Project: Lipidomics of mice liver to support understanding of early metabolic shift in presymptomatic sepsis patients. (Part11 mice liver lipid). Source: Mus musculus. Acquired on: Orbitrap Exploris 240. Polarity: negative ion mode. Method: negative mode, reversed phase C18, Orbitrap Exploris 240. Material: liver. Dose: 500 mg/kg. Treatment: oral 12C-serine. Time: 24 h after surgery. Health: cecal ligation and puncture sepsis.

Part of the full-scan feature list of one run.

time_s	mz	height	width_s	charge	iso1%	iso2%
405	806.495	6.5e5	10	-	-	-
405	934.521	3.9e5	11	1	77	-
405	203.087	3.6e5	8	-	-	-
406	850.560	6.1e7	8	1	52	16
406	738.507	1.3e7	8	1	44	11
406	918.547	3.7e6	11	1	53	-
406	841.535	6.0e5	10	1	78	49
407	902.522	6.2e5	11	1	49	18
407	868.465	3.7e5	12	1	51	21
408	982.524	4.3e5	10	1	31	-
408	840.531	1.0e6	11	-	-	-
408	986.534	6.7e5	12	1	56	25
408	807.498	3.1e5	10	1	27	-
409	1048.505	7.3e5	13	1	60	22
409	908.518	3.2e5	12	-	-	-
410	814.560	8.5e5	11	-	-	-
412	299.002	7.9e5	24	1	8	-
412	346.018	5.5e5	31	1	17	-
415	341.049	4.8e5	22	1	15	-
416	494.245	3.6e5	32	-	-	-
417	782.637	5.7e5	9	1	50	14
417	944.563	8.5e5	10	-	-	-
418	1006.533	4.6e5	10	-	-	-
419	876.575	7.9e6	10	1	57	17
419	856.510	6.0e5	9	1	51	16
419	945.566	5.0e5	10	1	35	8
419	866.547	2.9e5	10	-	-	-
420	834.528	6.3e6	8	1	54	16
420	918.481	4.4e5	7	1	50	18
421	219.845	4.8e5	19	-	-	-
422	712.492	3.4e5	8	1	43	17
422	221.842	3.3e5	19	-	-	-
427	304.914	6.2e5	22	-	-	-
427	844.531	5.1e5	7	1	48	17
427	242.943	3.4e5	20	-	-	-
428	906.502	3.0e5	7	1	47	-
429	776.544	4.4e6	9	1	47	13
431	1083.494	4.8e5	5	1	60	22
431	1021.524	3.9e5	5	1	54	18
431	983.517	3.2e5	5	1	41	-
